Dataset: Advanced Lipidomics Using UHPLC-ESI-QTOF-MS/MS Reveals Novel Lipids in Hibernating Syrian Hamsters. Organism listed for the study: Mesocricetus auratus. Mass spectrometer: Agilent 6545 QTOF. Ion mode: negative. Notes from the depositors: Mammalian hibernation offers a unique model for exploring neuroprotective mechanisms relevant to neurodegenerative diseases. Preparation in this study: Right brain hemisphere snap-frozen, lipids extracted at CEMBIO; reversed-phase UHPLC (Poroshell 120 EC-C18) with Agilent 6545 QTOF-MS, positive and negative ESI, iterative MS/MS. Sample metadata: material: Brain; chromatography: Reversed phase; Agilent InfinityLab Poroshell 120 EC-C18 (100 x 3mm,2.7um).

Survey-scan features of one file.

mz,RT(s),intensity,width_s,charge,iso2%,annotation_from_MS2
696.487,679,5.8e3,7,-,-,
624.560,680,2.2e6,7,1,11,
600.513,680,1.5e5,6,1,30,
564.536,680,1.2e5,6,1,7,
678.529,680,8.2e4,8,1,8,
848.807,680,9.2e3,7,1,17,
820.776,680,7.5e3,6,1,18,
649.556,680,6.4e3,8,-,-,
112.986,681,5.6e3,37,-,-,
899.646,682,6.7e3,5,1,-,
817.644,682,2.9e4,5,1,-,
903.613,684,1.1e4,5,1,8,
984.612,684,8.9e3,5,1,15,
675.520,684,6.3e3,6,-,-,
820.608,685,8.8e4,5,1,-,
902.610,685,2.3e4,5,-,-,
832.606,686,5.1e3,4,1,48,
796.630,686,2.9e4,5,1,12,
856.651,686,6.0e3,6,1,-,
894.633,686,5.9e3,4,1,-,
859.625,686,6.0e3,5,1,-,
822.644,687,3.1e4,4,1,12,
882.666,687,7.0e3,5,1,18,
858.622,687,4.9e3,4,-,-,
814.641,690,4.9e4,4,1,14,
754.620,690,9.5e3,5,1,14,
790.596,690,8.8e3,5,1,36,
818.616,690,5.0e3,4,1,-,
840.656,691,1.7e4,5,1,14,
780.635,691,4.0e3,5,1,-,
846.624,691,1.9e5,7,1,13,
906.635,691,6.3e4,4,1,16,
816.576,691,8.4e3,15,1,-,
718.539,691,4.0e3,5,1,14,
650.573,692,1.3e5,4,1,9,
928.626,692,4.1e4,7,1,15,
794.570,692,1.8e4,4,1,15,
1010.628,692,1.2e4,8,1,18,
653.547,692,8.9e3,6,1,11,
704.544,692,5.3e3,6,1,11,
590.551,692,4.3e3,5,1,15,
626.528,692,4.3e3,5,-,-,
529.462,692,1.6e4,6,1,-,
1092.630,692,4.6e3,9,1,-,
878.639,693,4.0e3,3,1,-,
872.638,694,7.7e3,6,-,-,
423.420,695,9.4e3,10,1,6,
465.307,695,8.4e3,39,-,-,
459.326,695,5.0e3,29,1,-,
772.631,696,8.6e4,5,1,11,
744.555,696,6.9e4,5,1,10,
835.626,696,2.6e4,5,1,17,
832.651,696,2.4e4,5,1,-,
808.607,696,2.4e4,5,1,37,
851.592,696,7.3e3,5,-,-,
914.654,696,6.8e3,5,1,109,
842.591,696,5.7e3,16,1,15,
886.624,696,5.2e3,5,1,-,
798.646,697,3.0e4,5,1,14,
826.557,697,1.2e4,5,1,14,
834.623,697,1.0e4,9,-,-,
861.641,697,1.0e4,10,-,-,
858.666,697,9.6e3,4,1,17,
776.601,697,7.4e3,4,-,-,
908.560,697,4.4e3,6,1,16,
877.608,697,4.0e3,5,1,-,
890.641,698,2.1e5,4,1,18,
626.573,698,6.6e4,5,1,6,
866.672,698,1.6e4,5,1,18,
770.571,698,1.2e4,5,1,16,
629.547,698,6.3e3,5,1,-,
972.641,698,5.0e3,4,1,-,
852.647,698,3.9e3,4,1,56,
784.631,699,4.0e4,4,1,12,
820.607,699,1.2e4,3,1,36,
844.650,699,9.5e3,4,-,-,
869.647,699,6.7e3,4,-,-,
810.647,700,8.0e4,4,1,11,
255.233,700,6.8e4,420,-,-,
801.610,700,3.1e4,5,1,14,
873.642,700,2.6e4,4,1,14,
870.665,700,2.0e4,4,1,-,
804.584,700,9.2e3,5,1,11,
952.670,700,5.8e3,4,1,20,
777.565,700,5.3e3,5,-,-,
849.627,700,5.2e3,5,1,-,
283.264,701,1.2e5,50,1,2,
908.650,701,5.3e4,4,1,17,
410.279,701,5.3e3,99,-,-,
118.924,701,4.4e3,17,-,-,
98.972,702,2.7e4,141,-,-,
824.660,702,8.2e3,5,1,-,
816.657,703,7.1e4,4,1,12,
638.573,703,5.1e4,4,1,8,
792.612,703,2.1e4,4,1,39,
842.669,703,1.5e4,5,-,-,
756.635,703,1.4e4,4,1,13,
623.573,703,1.3e4,5,1,-,
641.547,703,1.0e4,4,1,-,
78.966,703,6.5e3,141,-,-,
898.659,703,5.9e3,4,1,21,
614.528,703,4.3e3,4,1,-,
920.647,703,4.1e3,5,1,-,
892.656,704,1.2e5,4,1,15,
407.281,704,8.2e3,45,1,-,
845.654,704,6.1e3,7,-,-,
61.989,704,5.5e3,15,-,-,
469.303,704,4.3e3,46,-,-,
817.604,705,1.9e4,3,-,-,
820.580,705,6.4e3,4,1,-,
529.464,706,1.2e6,5,1,7,
778.577,706,2.8e4,5,1,14,
854.672,706,1.3e4,4,1,-,
860.578,706,6.3e3,5,-,-,
857.650,706,5.0e3,4,-,-,
843.619,707,1.9e4,4,1,-,
141.017,707,1.4e4,18,1,-,
830.627,707,5.2e3,4,1,-,
467.303,708,4.1e4,45,1,-,
409.277,708,1.7e4,134,-,-,
664.588,708,6.2e3,4,1,-,
702.544,708,5.0e3,4,-,-,
728.561,709,1.5e5,4,1,9,
810.563,709,2.2e4,4,1,12,
727.552,709,1.7e4,4,-,-,
786.646,709,1.5e4,4,1,12,
812.661,709,9.1e3,4,1,-,
892.565,709,6.7e3,4,1,-,
544.509,709,6.1e3,3,-,-,
1554.229,711,4.3e4,3,1,48,
627.520,711,2.3e4,4,-,-,
1580.243,711,1.1e4,3,1,50,
984.644,711,9.4e3,4,1,28,
958.626,711,6.7e3,7,1,-,
824.664,712,1.2e6,4,1,14,
798.648,712,6.4e5,4,1,13,
884.684,712,2.8e5,4,1,15,
887.659,712,1.6e5,4,1,13,
858.668,712,1.5e5,4,1,-,
861.643,712,1.3e5,5,1,18,
860.642,712,8.2e4,6,-,-,
966.686,712,3.9e4,5,1,-,
834.623,712,3.9e4,5,1,39,
754.575,712,3.7e4,6,1,10,
940.669,712,2.7e4,4,1,15,
938.655,712,2.6e4,4,1,-,
1624.315,712,2.4e4,3,1,-,
1650.330,712,1.8e4,3,1,-,
906.664,712,1.6e4,5,1,-,
912.638,712,1.3e4,5,1,-,
880.649,712,8.4e3,5,1,-,
956.613,712,6.9e3,4,1,-,
1108.932,712,4.5e3,4,1,-,
653.537,713,2.4e5,4,1,-,
1048.688,713,6.6e3,5,1,-,
277.184,713,4.6e3,137,-,-,
832.642,713,4.5e3,6,1,-,
988.666,713,4.1e3,5,1,-,
479.323,714,6.3e4,23,1,11,
579.393,714,3.0e4,21,1,18,
59.014,714,1.5e4,6,-,-,
437.436,714,9.6e3,5,1,-,
521.368,714,8.0e3,32,1,18,
507.354,714,5.4e3,30,1,23,
629.491,714,4.1e3,4,-,-,
652.590,715,6.8e5,4,-,-,
703.553,715,1.5e5,4,1,10,
678.604,715,9.4e4,4,1,-,
679.551,715,3.0e4,5,1,-,
592.567,715,2.1e4,4,1,-,
706.560,715,1.7e4,4,-,-,
281.248,715,9.1e3,64,1,-,
630.543,715,6.6e3,4,-,-,
868.690,716,7.4e5,4,1,15,
808.668,716,1.6e5,4,1,13,
871.683,716,1.5e5,3,-,-,
844.645,716,6.6e4,4,1,46,
842.673,716,5.6e4,4,1,-,
950.691,716,5.0e4,4,1,-,
922.660,716,2.1e4,4,1,-,
953.694,716,1.6e4,4,-,-,
782.651,716,1.2e4,3,-,-,
1032.694,716,9.0e3,4,1,-,
681.574,716,6.5e3,5,1,13,
1035.696,716,4.9e3,3,-,-,
940.620,716,4.7e3,3,-,-,
527.447,717,1.7e4,4,1,-,
800.664,718,5.8e5,4,1,12,
826.679,718,2.1e5,4,1,13,
860.684,718,1.6e5,4,1,-,
863.659,718,1.2e5,3,1,13,
704.620,718,1.0e5,4,1,10,
886.699,718,6.0e4,4,1,14,
836.639,718,5.7e4,3,1,-,
942.686,718,3.9e4,4,1,12,
889.674,718,3.5e4,4,1,15,
862.656,718,2.3e4,4,-,-,
914.654,718,1.6e4,5,1,13,
968.697,718,1.2e4,11,1,-,
882.665,718,1.0e4,4,1,-,
772.586,718,7.7e3,4,1,-,
707.594,718,7.1e3,3,1,-,
1024.688,718,6.6e3,4,1,-,
960.644,718,5.6e3,3,1,-,
932.612,718,4.7e3,4,1,-,
908.685,718,4.3e3,13,-,-,
812.664,719,3.3e5,4,1,14,
872.685,719,8.6e4,6,-,-,
875.660,719,7.5e4,4,1,13,
838.676,719,5.5e4,5,1,13,
829.641,719,2.7e4,3,1,14,
803.626,719,2.5e4,4,1,13,
954.689,719,1.8e4,5,1,-,
898.698,719,1.0e4,4,1,-,
901.673,719,8.8e3,4,1,14,
894.665,719,7.1e3,4,-,-,
798.601,719,4.5e3,5,1,-,PE 40:2; C45H86NO8P [M-H]-
850.640,720,1.4e4,4,1,-,
806.602,720,5.1e3,5,1,18,
980.018,721,2.7e5,879,-,-,
870.705,721,2.3e5,4,1,-,
873.685,721,7.9e4,4,-,-,
844.688,721,5.8e4,3,1,-,
810.683,721,4.6e4,3,1,-,
847.663,721,3.9e4,4,-,-,
654.604,721,3.6e4,4,1,9,
952.705,721,1.7e4,5,-,-,
680.619,721,1.7e4,4,1,10,
924.675,721,1.4e4,4,1,-,
784.667,721,1.1e4,4,1,-,
421.297,721,6.0e3,178,1,-,
1034.708,721,4.8e3,7,1,85,
970.665,721,4.6e3,3,1,-,
657.578,721,4.3e3,3,-,-,
846.660,722,4.3e4,4,-,-,
473.400,722,2.3e4,16,1,6,
820.643,722,9.4e3,4,1,39,
692.620,723,5.2e4,5,1,11,
666.604,723,3.0e4,4,1,13,
856.687,723,2.0e4,3,1,-,
662.609,723,1.9e4,5,1,15,
882.703,723,1.5e4,4,1,-,
722.629,723,1.4e4,4,1,-,
776.615,723,1.1e4,93,1,26,
724.644,723,9.8e3,4,1,-,
725.604,723,8.2e3,3,1,-,
695.595,723,7.5e3,3,-,-,
859.663,723,7.5e3,3,-,-,
698.586,723,6.7e3,3,-,-,
636.593,723,6.7e3,6,1,-,
696.610,723,6.5e3,4,1,-,
669.578,723,6.5e3,3,1,-,
955.708,723,6.1e3,3,-,-,
698.628,723,6.0e3,4,1,-,
699.588,723,6.0e3,4,1,-,
858.662,723,5.3e3,4,-,-,
885.682,723,4.7e3,4,-,-,
832.643,723,4.6e3,3,-,-,
706.635,724,9.2e3,4,1,-,
367.357,724,7.0e3,31,1,-,
814.678,725,1.1e5,4,1,11,
874.701,725,3.3e4,4,1,-,
877.673,725,2.5e4,4,1,-,
850.654,725,2.2e4,4,1,39,
451.451,725,1.3e4,6,1,-,
956.705,725,7.8e3,5,1,26,
651.604,725,6.2e3,4,-,-,
928.669,725,4.5e3,6,-,-,
826.679,727,6.2e5,4,1,14,
886.700,727,1.4e5,4,1,16,
889.675,727,1.4e5,4,1,13,
862.655,727,9.4e4,5,1,37,
756.592,727,8.8e4,4,1,9,
968.702,727,4.0e4,4,1,-,
852.692,727,2.7e4,4,1,11,
940.670,727,2.1e4,6,1,-,
838.594,727,1.6e4,4,1,14,
782.607,727,1.6e4,5,1,12,
908.680,727,1.5e4,5,1,-,
1050.703,727,1.0e4,7,1,-,
986.660,727,8.0e3,3,1,-,
958.628,727,6.9e3,3,-,-,
990.682,727,6.4e3,4,1,-,
920.597,727,5.2e3,5,1,21,
912.712,727,5.1e3,4,1,-,
915.689,727,4.9e3,4,-,-,
1072.685,728,5.4e3,4,1,-,
637.541,728,5.2e3,5,1,15,
655.551,729,3.5e4,4,-,-,
775.612,729,1.7e4,105,-,-,
663.556,729,5.1e3,5,1,-,
381.373,729,4.8e3,23,-,-,
681.568,730,1.6e5,4,-,-,
981.019,730,5.6e4,545,-,-,
657.523,730,9.0e3,4,1,33,
896.719,730,4.5e3,3,-,-,
870.704,731,8.5e4,4,1,15,
810.682,731,1.7e4,4,1,16,
846.659,731,1.6e4,4,1,41,
952.706,731,9.5e3,4,1,-,
638.608,731,5.2e3,4,1,-,
708.587,731,4.8e3,5,-,-,
706.637,732,1.1e6,4,1,11,
709.612,732,1.3e5,4,1,10,
680.620,732,7.7e4,4,-,-,
760.607,732,3.9e4,4,1,11,
646.614,732,2.7e4,4,1,9,
684.592,732,2.5e4,4,1,-,
806.596,732,6.5e3,4,1,26,
730.645,732,5.6e3,4,1,35,
656.572,732,4.4e3,3,-,-,
828.694,733,1.7e5,4,1,13,
888.714,733,4.5e4,5,1,14,
970.716,733,1.6e4,5,1,-,
1052.718,733,5.3e3,6,1,19,
910.694,733,5.3e3,6,1,-,
864.670,734,4.0e4,4,1,36,
891.689,734,3.5e4,4,1,13,
831.657,734,1.8e4,4,1,-,
840.693,734,1.5e4,4,1,14,
857.672,734,9.1e3,4,1,-,
942.685,734,5.5e3,4,1,-,
834.632,734,4.8e3,3,-,-,
1028.768,735,8.0e3,4,1,-,
395.389,736,5.1e3,35,1,-,
872.720,737,4.8e4,4,-,-,
848.675,737,1.6e4,4,1,41,
875.695,737,1.4e4,4,-,-,
465.467,737,8.4e3,5,1,-,
813.701,737,4.8e3,4,-,-,
964.772,737,4.3e3,4,1,-,
708.651,738,7.5e4,4,1,10,
711.626,738,1.4e4,4,-,-,
682.635,738,1.0e4,5,1,-,
762.622,738,5.5e3,4,1,-,
685.609,738,4.3e3,4,1,-,
720.651,739,2.1e4,5,1,13,
1004.768,739,5.7e3,3,1,-,
726.660,740,6.2e3,4,1,15,
723.625,740,4.4e3,4,-,-,
694.635,741,2.9e4,4,1,14,
697.609,741,6.7e3,4,1,15,
724.641,741,4.0e3,4,1,-,
784.622,742,1.3e4,4,1,13,
854.707,742,5.3e3,3,1,17,
665.572,744,9.5e3,4,1,13,
691.588,744,9.4e3,4,1,15,
683.582,746,1.3e4,3,1,12,
709.599,746,3.1e4,3,1,10,
735.614,746,4.6e3,4,1,-,
685.554,746,4.1e3,4,1,36,
1056.799,747,7.5e3,3,1,22,
734.666,748,4.7e3,3,1,19,
992.804,748,4.3e3,3,1,24,
479.483,748,8.9e3,5,1,8,
666.640,748,4.4e3,4,1,-,
708.651,749,4.4e4,3,1,14,
711.625,749,1.1e4,3,1,12,
684.605,749,5.4e3,3,1,39,
1032.799,751,5.6e3,3,1,27,
982.783,753,4.7e3,3,-,-,
778.590,754,5.6e3,84,-,-,
710.666,757,6.6e3,4,1,-,
754.692,759,4.0e3,4,1,15,
493.498,761,4.7e3,5,-,-,
966.788,762,4.8e3,3,1,22,
719.618,762,4.2e3,5,1,14,
693.603,762,8.8e3,4,1,13,
737.629,764,7.1e3,5,1,15,
507.514,774,4.0e3,5,-,-,
782.723,777,4.0e3,5,1,20,
256.236,832,1.2e4,420,-,-,
311.168,874,7.8e3,341,-,-,
141.017,878,3.8e4,352,-,-,
325.183,913,9.3e3,344,-,-,
83.025,951,7.9e3,349,-,-,
339.199,974,6.7e3,345,-,-,
982.020,993,8.7e3,429,-,-,
223.019,1037,4.6e3,350,-,-,
99.925,1076,5.4e3,342,-,-,
100.933,1076,2.9e4,345,-,-,
387.026,1077,9.6e3,344,1,4,
469.028,1077,8.3e3,331,1,-,
305.022,1077,7.1e3,345,-,-,
593.020,1077,7.4e3,291,1,-,
799.013,1077,5.1e3,73,1,-,
675.022,1077,4.7e3,247,-,-,
511.017,1078,7.7e3,300,-,-,
347.011,1078,4.9e3,321,-,-,
102.976,1078,4.3e3,2,-,-,
118.924,1080,3.6e4,7,-,-,
98.027,1080,8.6e3,3,-,-,
99.023,1080,3.8e4,3,-,-,
126.058,1081,5.7e3,3,-,-,
127.055,1081,2.6e4,3,1,-,
96.960,1082,4.3e3,3,-,-,
119.924,1082,4.0e3,6,-,-,
152.992,1082,9.8e3,3,-,-,
151.995,1082,4.8e3,3,-,-,
102.976,1084,9.3e3,4,-,-,
